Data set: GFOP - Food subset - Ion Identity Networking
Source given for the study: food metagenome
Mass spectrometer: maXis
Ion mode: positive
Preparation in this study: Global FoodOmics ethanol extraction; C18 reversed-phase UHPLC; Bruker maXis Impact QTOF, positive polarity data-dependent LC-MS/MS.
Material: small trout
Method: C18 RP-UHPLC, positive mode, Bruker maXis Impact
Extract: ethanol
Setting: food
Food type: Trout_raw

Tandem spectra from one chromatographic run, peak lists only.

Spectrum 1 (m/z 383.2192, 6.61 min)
383.220 = 100; 143.084 = 5; 147.111 = 5

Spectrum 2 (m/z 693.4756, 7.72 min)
693.477 = 100; 184.073 = 13; 371.262 = 4

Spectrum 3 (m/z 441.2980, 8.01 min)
441.298 = 100; 313.277 = 13; 155.009 = 6; 183.042 = 4

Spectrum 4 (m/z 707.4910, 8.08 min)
707.493 = 100; 367.283 = 29; 184.073 = 11; 368.283 = 2

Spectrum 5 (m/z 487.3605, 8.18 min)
487.364 = 100; 485.328 = 22; 137.044 = 5

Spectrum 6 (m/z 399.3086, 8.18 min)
399.308 = 100; 339.221 = 16; 331.220 = 6; 357.227 = 5; 163.016 = 3

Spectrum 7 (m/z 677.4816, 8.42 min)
677.482 = 100; 184.074 = 12

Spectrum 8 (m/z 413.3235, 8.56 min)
413.324 = 100; 339.221 = 22; 357.232 = 9; 184.073 = 8; 358.231 = 5

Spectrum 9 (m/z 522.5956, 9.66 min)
522.595 = 100; 184.072 = 9; 520.574 = 5; 270.313 = 4

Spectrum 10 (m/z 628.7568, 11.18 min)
628.756 = 100; 505.328 = 10

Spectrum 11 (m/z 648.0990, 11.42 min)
467.814 = 100

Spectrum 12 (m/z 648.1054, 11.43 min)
648.104 = 100; 632.422 = 6; 505.333 = 5

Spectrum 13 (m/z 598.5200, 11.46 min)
598.517 = 100; 595.395 = 5

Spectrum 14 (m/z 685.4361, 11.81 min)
685.436 = 100

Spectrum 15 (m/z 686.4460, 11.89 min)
686.448 = 100; 670.773 = 6; 475.282 = 5; 423.763 = 4; 671.453 = 4
452.286 = 4; 683.531 = 4; 683.444 = 3

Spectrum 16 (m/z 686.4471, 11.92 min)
686.448 = 100; 671.118 = 7; 683.447 = 6; 533.333 = 4

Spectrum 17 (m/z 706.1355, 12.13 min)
706.134 = 100; 417.246 = 14; 690.801 = 11; 663.450 = 8; 591.371 = 7
607.383 = 6

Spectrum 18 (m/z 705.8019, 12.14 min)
705.799 = 100; 394.239 = 10; 690.803 = 8; 690.461 = 8; 533.332 = 8
452.275 = 7

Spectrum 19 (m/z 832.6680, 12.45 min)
832.661 = 100

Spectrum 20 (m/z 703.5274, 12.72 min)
703.527 = 100; 335.182 = 95; 336.185 = 14

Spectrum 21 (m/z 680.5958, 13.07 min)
680.596 = 100; 184.075 = 3; 677.427 = 3

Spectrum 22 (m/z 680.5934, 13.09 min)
680.594 = 100; 184.075 = 2; 677.414 = 2; 216.920 = 2

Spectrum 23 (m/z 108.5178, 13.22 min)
57.938 = 100; 97.009 = 74; 101.947 = 61; 99.947 = 61; 90.948 = 54
88.005 = 38; 87.006 = 35
